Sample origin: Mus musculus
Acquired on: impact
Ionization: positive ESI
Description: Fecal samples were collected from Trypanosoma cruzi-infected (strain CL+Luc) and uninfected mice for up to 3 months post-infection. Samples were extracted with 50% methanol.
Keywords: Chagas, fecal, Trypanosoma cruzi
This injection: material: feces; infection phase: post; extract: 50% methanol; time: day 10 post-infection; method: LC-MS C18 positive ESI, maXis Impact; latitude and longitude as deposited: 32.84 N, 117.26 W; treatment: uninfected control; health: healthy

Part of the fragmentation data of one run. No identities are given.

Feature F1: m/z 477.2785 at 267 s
peaks = [
    (81.077,2),
    (85.034,11),
    (95.091,3),
    (107.089,3),
    (109.107,3),
    (116.076,2),
    (120.084,2),
    (121.106,3),
    (123.121,3),
    (126.026,4),
    (133.105,2),
    (135.123,3),
    (137.064,2),
    (144.107,4),
    (147.119,2),
    (149.136,2),
    (161.137,2),
    (180.105,2),
    (208.069,2),
    (247.089,2),
    (261.226,4),
    (279.234,5),
    (280.236,2),
    (319.248,2),
    (337.252,4),
    (351.187,8),
    (352.189,2),
    (369.198,6),
    (370.202,2),
    (399.126,2),
    (405.248,100),
    (406.251,22),
    (407.251,5),
    (419.267,2),
    (433.160,2),
    (462.269,3)
]

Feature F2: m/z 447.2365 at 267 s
peaks = [
    (107.091,12),
    (110.076,25),
    (121.103,8),
    (123.084,5),
    (126.026,5),
    (131.089,6),
    (133.104,7),
    (135.086,5),
    (136.066,7),
    (137.064,8),
    (147.119,14),
    (150.062,11),
    (159.095,5),
    (159.120,5),
    (161.137,7),
    (195.143,6),
    (213.167,10),
    (249.187,12),
    (250.147,5),
    (260.040,6),
    (263.142,8),
    (275.128,11),
    (287.131,5),
    (293.141,9),
    (294.242,5),
    (296.155,15),
    (317.198,10),
    (324.147,16),
    (347.191,6),
    (351.219,7),
    (369.069,12),
    (375.201,100),
    (376.204,21),
    (377.202,5),
    (387.077,10),
    (389.217,6)
]

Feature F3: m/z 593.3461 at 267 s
peaks = [
    (343.168,100),
    (344.174,56),
    (345.177,10),
    (346.180,1),
    (462.269,1),
    (466.235,6),
    (467.242,7),
    (468.250,11),
    (469.257,9),
    (470.261,2),
    (591.319,21)
]

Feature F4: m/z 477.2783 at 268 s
peaks = [
    (85.035,4),
    (95.090,2),
    (107.089,2),
    (119.090,2),
    (120.084,2),
    (123.120,2),
    (126.027,4),
    (133.108,2),
    (135.121,2),
    (145.107,2),
    (147.124,2),
    (159.123,3),
    (161.137,2),
    (171.125,2),
    (175.116,2),
    (185.134,2),
    (187.148,2),
    (213.168,2),
    (225.165,2),
    (247.090,2),
    (271.123,2),
    (299.141,2),
    (333.178,2),
    (337.255,2),
    (347.207,2),
    (351.185,5),
    (352.190,4),
    (369.197,7),
    (370.205,3),
    (387.212,2),
    (405.248,100),
    (406.252,23),
    (407.257,4),
    (419.264,2),
    (451.169,2),
    (462.267,2)
]

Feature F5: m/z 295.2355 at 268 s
peaks = [
    (79.061,21),
    (81.075,18),
    (91.060,28),
    (93.077,20),
    (96.085,15),
    (105.074,12),
    (107.055,31),
    (107.091,17),
    (110.065,43),
    (119.091,22),
    (120.047,26),
    (121.106,13),
    (124.080,83),
    (125.086,45),
    (126.095,21),
    (133.107,23),
    (136.080,48),
    (147.125,14),
    (151.117,35),
    (164.076,52),
    (165.078,12),
    (180.106,13),
    (194.030,13),
    (206.120,13),
    (211.128,64),
    (212.130,22),
    (224.138,16),
    (225.140,30),
    (226.147,16),
    (239.156,12),
    (269.127,15),
    (270.139,38),
    (271.145,35),
    (283.145,23),
    (285.163,100),
    (286.166,15)
]

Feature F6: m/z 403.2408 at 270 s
peaks = [
    (133.107,1),
    (228.051,2),
    (273.168,1),
    (331.212,100),
    (332.216,18),
    (333.215,3)
]

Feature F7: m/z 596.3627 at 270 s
peaks = [
    (126.027,3),
    (126.096,1),
    (180.106,1),
    (199.152,1),
    (208.068,2),
    (209.136,1),
    (213.168,1),
    (227.147,2),
    (227.182,1),
    (271.146,1),
    (285.162,2),
    (319.245,3),
    (325.157,1),
    (337.255,9),
    (338.258,3),
    (343.168,48),
    (344.175,100),
    (345.179,44),
    (346.182,7),
    (462.269,17),
    (463.273,6),
    (464.270,1),
    (468.251,20),
    (469.257,17),
    (470.266,28),
    (471.270,7),
    (472.270,1),
    (480.280,1),
    (593.333,33),
    (594.336,18)
]

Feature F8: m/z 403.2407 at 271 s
peaks = [
    (273.172,2),
    (331.212,100),
    (332.216,16),
    (333.216,2)
]

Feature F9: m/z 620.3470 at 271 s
peaks = [
    (107.054,4),
    (148.008,5),
    (206.121,100),
    (207.124,16),
    (236.131,6),
    (250.147,10),
    (277.194,84),
    (278.197,15),
    (307.205,8),
    (343.169,5),
    (344.176,4),
    (373.179,19),
    (374.183,4),
    (395.258,5),
    (425.247,4),
    (442.273,8),
    (443.276,3),
    (454.273,80),
    (455.268,29),
    (456.267,6),
    (464.219,6),
    (465.226,6),
    (466.236,44),
    (467.242,27),
    (468.248,13),
    (469.254,3),
    (472.282,70),
    (473.285,19),
    (474.290,3),
    (484.252,6),
    (502.260,6),
    (520.273,8),
    (540.004,4),
    (589.305,5),
    (591.319,18),
    (592.324,4)
]

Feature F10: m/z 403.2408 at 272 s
peaks = [
    (273.171,2),
    (331.212,100),
    (332.216,17),
    (333.218,2)
]

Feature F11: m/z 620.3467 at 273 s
peaks = [
    (148.008,11),
    (206.122,41),
    (207.124,7),
    (229.157,6),
    (250.112,38),
    (263.145,7),
    (277.120,8),
    (277.195,32),
    (299.143,8),
    (344.177,8),
    (348.211,6),
    (363.194,12),
    (373.179,78),
    (374.184,16),
    (391.191,8),
    (395.259,8),
    (421.237,7),
    (454.273,30),
    (455.268,19),
    (464.221,40),
    (465.227,33),
    (466.236,100),
    (467.242,42),
    (468.252,24),
    (472.283,31),
    (473.286,8),
    (484.251,9),
    (496.248,11),
    (497.250,6),
    (499.268,14),
    (502.260,10),
    (520.272,12),
    (540.003,11),
    (589.302,21),
    (591.321,32),
    (592.317,9)
]

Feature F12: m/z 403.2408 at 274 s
peaks = [
    (273.170,2),
    (331.212,100),
    (332.215,17),
    (333.217,2)
]

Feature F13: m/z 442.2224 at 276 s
peaks = [
    (72.088,5),
    (95.090,4),
    (107.054,4),
    (109.106,5),
    (124.080,5),
    (131.076,6),
    (133.106,5),
    (135.120,4),
    (137.064,100),
    (138.067,9),
    (145.033,4),
    (145.104,5),
    (147.122,7),
    (149.139,5),
    (159.122,7),
    (175.114,5),
    (177.058,10),
    (179.072,9),
    (201.060,18),
    (211.155,4),
    (250.147,46),
    (251.151,9),
    (252.156,5),
    (256.063,7),
    (265.091,5),
    (267.174,21),
    (268.176,4),
    (291.075,8),
    (298.111,4),
    (323.094,57),
    (324.099,10),
    (325.109,4),
    (353.247,6),
    (378.100,5),
    (422.165,14),
    (439.189,18)
]

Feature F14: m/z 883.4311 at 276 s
peaks = [
    (137.064,6),
    (169.101,1),
    (201.059,3),
    (250.146,8),
    (267.173,6),
    (268.176,1),
    (291.069,4),
    (297.119,1),
    (298.111,5),
    (315.137,13),
    (316.140,3),
    (323.095,70),
    (324.098,14),
    (325.102,2),
    (347.161,2),
    (394.168,1),
    (411.195,2),
    (420.147,2),
    (421.178,3),
    (422.162,12),
    (423.165,4),
    (437.172,5),
    (438.175,1),
    (439.189,50),
    (440.191,13),
    (441.198,2),
    (493.199,11),
    (494.202,3),
    (589.256,19),
    (590.260,8),
    (591.265,2),
    (615.235,7),
    (616.239,3),
    (617.250,100),
    (618.254,44),
    (619.257,8)
]

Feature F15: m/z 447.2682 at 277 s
peaks = [
    (88.029,2),
    (95.055,3),
    (95.090,3),
    (109.105,2),
    (110.076,6),
    (121.106,2),
    (124.080,10),
    (130.093,2),
    (133.035,2),
    (133.105,2),
    (134.032,5),
    (135.122,2),
    (136.067,4),
    (137.063,3),
    (140.111,8),
    (145.105,5),
    (147.120,3),
    (156.082,4),
    (159.123,3),
    (195.143,3),
    (211.152,2),
    (223.137,4),
    (253.197,6),
    (254.204,2),
    (255.218,2),
    (279.235,3),
    (287.203,2),
    (293.216,3),
    (317.193,2),
    (351.188,3),
    (369.198,2),
    (375.238,100),
    (376.240,20),
    (377.246,2),
    (395.297,2),
    (404.292,2)
]

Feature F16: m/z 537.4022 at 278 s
peaks = [
    (84.086,14),
    (109.106,10),
    (128.074,8),
    (129.109,21),
    (130.068,9),
    (130.091,28),
    (135.121,10),
    (137.064,12),
    (138.096,10),
    (147.119,54),
    (166.095,9),
    (173.135,9),
    (199.154,13),
    (209.137,9),
    (211.145,14),
    (213.166,15),
    (227.145,17),
    (228.148,11),
    (229.159,11),
    (237.165,13),
    (250.145,9),
    (251.181,9),
    (319.245,19),
    (337.255,63),
    (338.256,19),
    (411.254,13),
    (412.258,10),
    (483.360,100),
    (484.361,51),
    (501.371,81),
    (502.375,29),
    (519.378,59),
    (520.380,19),
    (534.289,13),
    (535.260,8),
    (535.323,30)
]

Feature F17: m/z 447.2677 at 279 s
peaks = [
    (95.089,1),
    (107.090,2),
    (110.077,3),
    (121.108,1),
    (124.081,5),
    (130.090,1),
    (131.091,1),
    (133.103,1),
    (135.122,1),
    (136.067,3),
    (137.066,2),
    (140.111,5),
    (145.106,1),
    (147.121,2),
    (156.081,3),
    (157.105,1),
    (159.121,2),
    (161.140,1),
    (171.123,1),
    (199.148,1),
    (228.051,1),
    (247.092,1),
    (253.197,3),
    (255.213,1),
    (260.046,1),
    (271.208,3),
    (272.214,1),
    (275.204,1),
    (293.215,2),
    (317.198,2),
    (351.185,2),
    (369.194,3),
    (375.237,100),
    (376.241,19),
    (377.243,3),
    (445.264,3)
]

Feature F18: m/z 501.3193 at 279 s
peaks = [
    (86.102,7),
    (98.102,22),
    (99.106,2),
    (116.075,16),
    (117.078,1),
    (119.090,1),
    (120.085,2),
    (126.027,3),
    (128.077,1),
    (132.085,12),
    (133.089,2),
    (134.102,14),
    (147.119,2),
    (156.083,1),
    (199.153,1),
    (211.154,1),
    (217.174,50),
    (218.176,7),
    (227.145,2),
    (229.158,9),
    (230.162,2),
    (245.125,2),
    (245.169,100),
    (246.172,19),
    (247.174,2),
    (273.163,54),
    (274.166,10),
    (337.256,2),
    (338.260,2),
    (345.148,5),
    (363.157,3),
    (386.246,2),
    (416.315,2),
    (434.326,2),
    (462.274,3),
    (463.271,3)
]

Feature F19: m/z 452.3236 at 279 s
peaks = [
    (95.069,6),
    (107.091,12),
    (109.107,11),
    (110.076,91),
    (133.106,9),
    (135.122,7),
    (137.063,11),
    (145.105,11),
    (147.122,12),
    (156.081,100),
    (157.087,7),
    (157.104,9),
    (159.119,15),
    (161.137,9),
    (173.135,10),
    (187.154,13),
    (199.152,7),
    (211.150,9),
    (213.168,7),
    (227.183,6),
    (239.181,8),
    (253.198,21),
    (271.210,14),
    (281.235,7),
    (293.216,7),
    (351.186,12),
    (369.198,7),
    (377.243,13),
    (397.271,7),
    (397.310,14),
    (406.311,61),
    (407.312,19),
    (408.319,11),
    (415.324,16),
    (449.268,15),
    (450.300,20)
]

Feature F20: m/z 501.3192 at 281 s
peaks = [
    (86.103,12),
    (98.102,40),
    (107.092,3),
    (116.074,13),
    (119.090,3),
    (120.087,4),
    (121.105,3),
    (126.026,5),
    (132.087,11),
    (134.101,18),
    (135.124,4),
    (145.105,4),
    (147.123,4),
    (151.116,3),
    (157.106,3),
    (159.119,3),
    (161.100,3),
    (162.059,3),
    (165.131,2),
    (199.153,3),
    (208.066,3),
    (213.171,3),
    (217.173,57),
    (218.177,14),
    (219.180,3),
    (227.146,2),
    (229.158,10),
    (245.169,100),
    (246.173,22),
    (273.163,53),
    (274.164,9),
    (337.257,5),
    (345.143,3),
    (462.267,7),
    (463.272,3),
    (499.302,3)
]

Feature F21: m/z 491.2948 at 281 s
peaks = [
    (86.100,3),
    (95.091,3),
    (107.091,4),
    (109.107,3),
    (110.075,3),
    (119.091,3),
    (120.083,3),
    (121.105,3),
    (126.026,3),
    (131.092,4),
    (133.105,3),
    (135.123,3),
    (147.121,3),
    (155.087,3),
    (159.092,3),
    (209.136,6),
    (211.151,3),
    (227.146,3),
    (229.079,3),
    (245.119,3),
    (247.091,3),
    (312.203,3),
    (333.178,3),
    (333.225,3),
    (351.189,11),
    (351.236,3),
    (369.197,14),
    (387.212,5),
    (419.265,100),
    (420.267,23),
    (421.271,4),
    (436.273,4),
    (454.284,6),
    (476.250,3),
    (489.254,3),
    (489.315,4)
]

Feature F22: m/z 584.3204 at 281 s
peaks = [
    (70.072,19),
    (116.077,7),
    (120.086,100),
    (121.090,12),
    (137.065,19),
    (147.049,7),
    (166.092,9),
    (182.084,40),
    (201.060,8),
    (207.069,20),
    (208.075,9),
    (259.111,23),
    (260.113,8),
    (277.158,28),
    (279.174,15),
    (294.181,9),
    (295.167,54),
    (296.169,12),
    (305.162,10),
    (323.163,32),
    (324.167,9),
    (355.265,10),
    (424.223,50),
    (425.226,20),
    (426.237,21),
    (438.237,11),
    (439.244,10),
    (452.219,48),
    (453.222,13),
    (470.232,58),
    (471.232,23),
    (521.280,10),
    (567.277,10),
    (581.285,8),
    (581.364,32),
    (582.371,14)
]

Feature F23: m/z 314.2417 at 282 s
peaks = [
    (81.076,6),
    (85.034,100),
    (93.075,6),
    (95.092,8),
    (97.070,5),
    (105.077,11),
    (107.091,5),
    (109.105,26),
    (110.080,7),
    (111.123,5),
    (117.075,4),
    (119.091,12),
    (121.106,7),
    (135.122,13),
    (144.108,14),
    (145.105,5),
    (147.123,6),
    (153.132,19),
    (154.133,5),
    (155.095,4),
    (159.120,6),
    (163.117,4),
    (173.134,6),
    (175.119,6),
    (183.121,5),
    (193.132,4),
    (214.034,4),
    (214.118,6),
    (227.088,9),
    (228.049,5),
    (255.163,16),
    (256.083,20),
    (256.163,6),
    (257.099,5),
    (257.132,7),
    (260.036,4)
]

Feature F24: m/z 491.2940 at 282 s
peaks = [
    (95.090,2),
    (105.074,1),
    (110.076,1),
    (119.091,1),
    (120.086,2),
    (121.107,2),
    (130.091,2),
    (133.106,2),
    (136.083,1),
    (145.108,2),
    (151.115,1),
    (161.100,1),
    (165.058,2),
    (227.149,2),
    (233.168,2),
    (245.123,2),
    (255.173,2),
    (287.169,2),
    (293.211,2),
    (304.196,2),
    (312.197,1),
    (330.209,2),
    (351.187,3),
    (367.131,4),
    (368.141,2),
    (369.192,3),
    (370.205,1),
    (387.202,2),
    (412.286,2),
    (419.186,2),
    (419.263,100),
    (420.267,21),
    (421.267,3),
    (430.294,1),
    (433.280,2),
    (489.323,3)
]

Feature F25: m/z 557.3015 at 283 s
peaks = [
    (85.033,9),
    (116.076,8),
    (119.090,8),
    (126.027,33),
    (133.105,8),
    (137.064,22),
    (144.106,25),
    (145.107,10),
    (148.009,94),
    (157.106,7),
    (161.101,7),
    (162.114,6),
    (187.116,12),
    (192.105,26),
    (225.168,6),
    (227.108,8),
    (229.163,6),
    (250.148,7),
    (253.159,7),
    (267.174,13),
    (271.172,11),
    (288.198,14),
    (293.154,6),
    (305.188,14),
    (333.187,7),
    (372.220,6),
    (373.202,27),
    (396.184,15),
    (428.209,17),
    (431.291,13),
    (432.278,69),
    (433.279,19),
    (498.216,33),
    (536.239,9),
    (554.247,100),
    (555.253,43)
]

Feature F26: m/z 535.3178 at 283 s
peaks = [
    (85.034,9),
    (95.091,3),
    (107.090,3),
    (119.091,3),
    (121.106,12),
    (126.027,37),
    (133.106,5),
    (135.120,6),
    (137.100,8),
    (144.107,14),
    (145.107,3),
    (147.121,9),
    (148.008,7),
    (149.100,4),
    (151.116,3),
    (153.096,4),
    (162.117,6),
    (203.181,3),
    (213.167,7),
    (221.194,4),
    (231.177,9),
    (249.188,38),
    (250.191,6),
    (333.210,5),
    (337.257,5),
    (351.219,8),
    (356.190,4),
    (374.199,8),
    (409.308,17),
    (410.292,100),
    (411.296,27),
    (412.298,4),
    (462.268,8),
    (463.281,4),
    (484.251,5),
    (533.305,3)
]

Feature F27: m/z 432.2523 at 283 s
peaks = [
    (81.076,7),
    (105.075,5),
    (107.054,11),
    (107.089,7),
    (109.105,7),
    (121.104,5),
    (125.099,7),
    (131.090,5),
    (137.064,21),
    (139.118,9),
    (145.106,6),
    (146.033,10),
    (147.121,8),
    (159.122,9),
    (160.047,12),
    (162.117,10),
    (165.095,7),
    (213.166,5),
    (216.110,5),
    (220.139,5),
    (228.052,100),
    (229.059,91),
    (230.063,10),
    (240.110,9),
    (258.121,10),
    (276.129,9),
    (286.117,6),
    (291.197,6),
    (293.215,9),
    (300.127,5),
    (304.125,8),
    (368.226,6),
    (412.225,5),
    (413.309,7),
    (414.235,10),
    (417.095,8)
]

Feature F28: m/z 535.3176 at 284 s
peaks = [
    (85.034,14),
    (93.075,4),
    (107.090,4),
    (119.090,4),
    (121.105,12),
    (126.027,46),
    (131.091,4),
    (133.106,7),
    (135.121,7),
    (137.101,9),
    (144.106,19),
    (145.107,4),
    (147.122,11),
    (148.008,6),
    (151.115,5),
    (162.118,8),
    (165.132,4),
    (203.183,5),
    (213.168,9),
    (221.193,4),
    (231.178,10),
    (249.188,44),
    (250.191,9),
    (333.206,4),
    (337.255,8),
    (351.220,7),
    (356.192,6),
    (374.201,8),
    (409.309,18),
    (410.292,100),
    (411.295,27),
    (462.269,10),
    (463.287,13),
    (484.253,4),
    (502.263,4),
    (533.309,4)
]

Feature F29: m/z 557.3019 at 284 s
peaks = [
    (116.075,15),
    (120.086,6),
    (126.026,7),
    (135.123,4),
    (137.063,13),
    (144.106,13),
    (148.008,82),
    (159.122,5),
    (169.106,5),
    (177.060,5),
    (192.105,89),
    (227.105,7),
    (229.159,7),
    (249.162,5),
    (250.148,4),
    (267.173,13),
    (288.195,12),
    (301.108,6),
    (305.189,38),
    (313.155,5),
    (332.230,5),
    (333.185,13),
    (372.215,7),
    (373.203,29),
    (374.205,5),
    (396.184,20),
    (414.194,4),
    (428.208,10),
    (432.276,22),
    (433.280,5),
    (498.214,24),
    (499.219,6),
    (536.236,13),
    (537.240,7),
    (554.246,100),
    (555.248,45)
]

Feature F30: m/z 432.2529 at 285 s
peaks = [
    (93.075,14),
    (99.085,13),
    (107.054,13),
    (107.091,12),
    (109.106,16),
    (119.090,18),
    (121.106,15),
    (133.108,12),
    (135.122,21),
    (137.064,22),
    (139.118,32),
    (145.105,18),
    (146.032,19),
    (147.121,16),
    (151.116,21),
    (155.114,13),
    (159.121,24),
    (160.047,31),
    (165.095,12),
    (170.104,28),
    (193.124,13),
    (211.142,13),
    (216.109,76),
    (228.051,100),
    (229.059,93),
    (230.064,11),
    (240.109,19),
    (242.127,13),
    (255.213,13),
    (258.119,17),
    (276.129,16),
    (293.213,38),
    (300.130,36),
    (395.293,12),
    (413.303,15),
    (414.233,35)
]

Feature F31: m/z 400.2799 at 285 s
peaks = [
    (81.077,11),
    (85.034,86),
    (91.060,10),
    (93.075,16),
    (95.091,12),
    (97.069,8),
    (105.074,9),
    (107.091,14),
    (109.106,16),
    (111.086,11),
    (119.090,37),
    (121.106,11),
    (123.086,19),
    (131.055,10),
    (131.090,7),
    (133.104,10),
    (135.121,7),
    (137.101,38),
    (143.092,9),
    (144.107,30),
    (147.122,7),
    (159.121,9),
    (161.138,16),
    (175.116,8),
    (175.152,42),
    (185.138,40),
    (186.139,8),
    (193.162,11),
    (203.147,57),
    (204.152,10),
    (221.157,100),
    (222.160,19),
    (228.052,16),
    (295.192,7),
    (323.189,17),
    (331.211,18)
]

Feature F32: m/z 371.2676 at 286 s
peaks = [
    (93.076,17),
    (107.090,27),
    (109.105,18),
    (119.090,37),
    (121.107,25),
    (123.085,13),
    (133.106,29),
    (135.120,15),
    (145.107,40),
    (147.120,28),
    (149.138,14),
    (157.105,29),
    (159.122,66),
    (161.137,26),
    (171.121,24),
    (173.137,22),
    (175.116,15),
    (183.121,18),
    (185.135,24),
    (197.136,26),
    (199.151,24),
    (211.148,18),
    (213.168,20),
    (223.151,14),
    (225.168,21),
    (237.167,30),
    (239.184,14),
    (245.159,16),
    (252.190,17),
    (253.196,21),
    (255.179,20),
    (259.173,30),
    (335.240,31),
    (353.251,100),
    (354.253,16),
    (355.261,23)
]

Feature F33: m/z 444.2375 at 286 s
peaks = [
    (72.084,4),
    (95.090,4),
    (109.108,5),
    (135.121,5),
    (137.064,100),
    (138.067,12),
    (138.096,4),
    (145.106,5),
    (147.122,4),
    (149.137,3),
    (159.123,3),
    (161.137,3),
    (173.137,3),
    (179.074,5),
    (187.152,3),
    (201.168,5),
    (219.070,4),
    (243.216,23),
    (244.215,4),
    (250.148,25),
    (251.153,5),
    (267.176,19),
    (268.176,3),
    (305.146,3),
    (319.065,9),
    (323.093,6),
    (325.116,3),
    (327.125,4),
    (345.206,3),
    (351.088,22),
    (352.089,8),
    (375.236,7),
    (398.200,7),
    (415.228,3),
    (426.195,6),
    (441.243,3)
]

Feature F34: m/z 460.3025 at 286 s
peaks = [
    (84.049,26),
    (86.102,14),
    (95.090,9),
    (102.061,19),
    (107.092,8),
    (121.107,17),
    (123.125,8),
    (130.054,88),
    (131.057,8),
    (132.107,31),
    (133.106,18),
    (135.120,15),
    (137.063,14),
    (144.108,10),
    (147.121,13),
    (148.065,82),
    (149.069,8),
    (149.103,8),
    (159.121,10),
    (160.125,8),
    (173.137,11),
    (174.080,8),
    (177.129,12),
    (195.141,9),
    (228.048,13),
    (275.201,9),
    (277.221,10),
    (299.144,8),
    (308.226,15),
    (315.080,8),
    (331.214,15),
    (334.127,8),
    (389.216,100),
    (390.225,8),
    (403.238,11),
    (458.352,15)
]

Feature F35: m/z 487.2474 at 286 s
peaks = [
    (107.090,2),
    (121.105,2),
    (123.086,2),
    (131.089,2),
    (145.105,3),
    (147.121,3),
    (157.105,2),
    (159.120,4),
    (161.137,2),
    (173.136,2),
    (197.138,3),
    (199.151,2),
    (211.150,2),
    (215.145,2),
    (227.148,2),
    (229.163,3),
    (243.180,2),
    (245.157,4),
    (253.198,3),
    (259.173,5),
    (270.200,2),
    (283.211,2),
    (295.213,2),
    (301.220,2),
    (331.167,3),
    (335.238,12),
    (336.242,2),
    (353.250,35),
    (354.254,12),
    (355.257,2),
    (359.164,6),
    (360.165,3),
    (371.261,100),
    (372.264,31),
    (373.267,4),
    (419.265,3)
]

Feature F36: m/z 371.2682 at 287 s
peaks = [
    (81.076,19),
    (105.076,18),
    (107.089,17),
    (109.107,17),
    (119.090,42),
    (121.106,24),
    (131.089,25),
    (133.107,40),
    (135.122,25),
    (143.091,21),
    (145.106,44),
    (147.121,44),
    (149.101,18),
    (157.106,29),
    (159.122,70),
    (161.137,22),
    (171.122,30),
    (173.138,31),
    (183.119,17),
    (185.137,40),
    (187.154,18),
    (197.136,31),
    (199.151,34),
    (209.133,18),
    (211.151,34),
    (213.168,17),
    (237.168,20),
    (245.159,20),
    (252.191,26),
    (259.175,26),
    (261.188,22),
    (270.203,22),
    (335.240,28),
    (353.250,100),
    (354.255,20),
    (355.269,31)
]

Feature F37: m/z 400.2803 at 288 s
peaks = [
    (72.087,24),
    (85.035,20),
    (93.075,9),
    (95.091,18),
    (105.074,11),
    (109.106,16),
    (119.090,12),
    (121.106,7),
    (123.085,9),
    (133.105,8),
    (135.120,8),
    (137.101,12),
    (144.103,9),
    (147.122,8),
    (149.138,9),
    (159.122,13),
    (161.137,11),
    (175.153,14),
    (185.136,9),
    (193.159,7),
    (203.148,17),
    (221.158,25),
    (242.178,16),
    (243.189,7),
    (259.206,9),
    (267.233,14),
    (331.214,10),
    (348.293,42),
    (349.293,7),
    (365.318,23),
    (366.302,100),
    (367.307,19),
    (381.305,6),
    (383.330,66),
    (384.314,37),
    (385.317,7)
]

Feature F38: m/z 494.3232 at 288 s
peaks = [
    (109.107,12),
    (134.065,13),
    (135.119,10),
    (136.080,20),
    (147.049,10),
    (157.070,11),
    (159.086,14),
    (161.065,18),
    (165.060,14),
    (171.085,12),
    (174.097,13),
    (177.058,11),
    (182.085,13),
    (186.154,22),
    (203.074,17),
    (245.158,54),
    (258.189,49),
    (277.220,19),
    (287.168,65),
    (288.171,20),
    (304.195,17),
    (312.198,100),
    (313.186,55),
    (314.192,11),
    (330.210,65),
    (331.211,16),
    (376.215,26),
    (377.217,13),
    (394.277,11),
    (395.263,18),
    (412.287,21),
    (413.288,10),
    (419.264,21),
    (430.300,13),
    (491.287,27),
    (492.288,16)
]

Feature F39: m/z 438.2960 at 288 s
peaks = [
    (85.034,49),
    (98.101,13),
    (110.075,11),
    (121.107,9),
    (123.049,100),
    (124.045,21),
    (125.102,9),
    (130.069,16),
    (133.106,16),
    (137.064,23),
    (144.107,12),
    (145.104,11),
    (147.120,18),
    (149.138,12),
    (157.108,14),
    (163.081,18),
    (173.102,11),
    (177.060,21),
    (179.038,38),
    (185.138,11),
    (209.138,11),
    (217.175,14),
    (229.054,10),
    (229.129,10),
    (235.100,15),
    (240.137,10),
    (243.215,12),
    (249.186,25),
    (271.205,10),
    (277.182,80),
    (278.183,19),
    (351.092,24),
    (379.215,22),
    (401.237,13),
    (419.244,18),
    (436.285,10)
]

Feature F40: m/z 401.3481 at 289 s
peaks = [
    (72.087,36),
    (81.076,9),
    (85.035,10),
    (93.076,9),
    (95.090,20),
    (107.090,10),
    (109.105,18),
    (119.089,7),
    (121.106,13),
    (123.084,10),
    (133.105,7),
    (135.121,9),
    (137.102,8),
    (141.096,6),
    (147.123,10),
    (159.123,8),
    (161.138,6),
    (185.139,7),
    (203.146,7),
    (221.158,7),
    (228.164,15),
    (242.180,13),
    (249.221,9),
    (259.206,9),
    (267.234,17),
    (331.213,10),
    (348.293,37),
    (349.299,9),
    (364.289,9),
    (365.318,22),
    (366.303,100),
    (367.305,23),
    (381.315,8),
    (383.330,76),
    (384.315,31),
    (385.313,8)
]
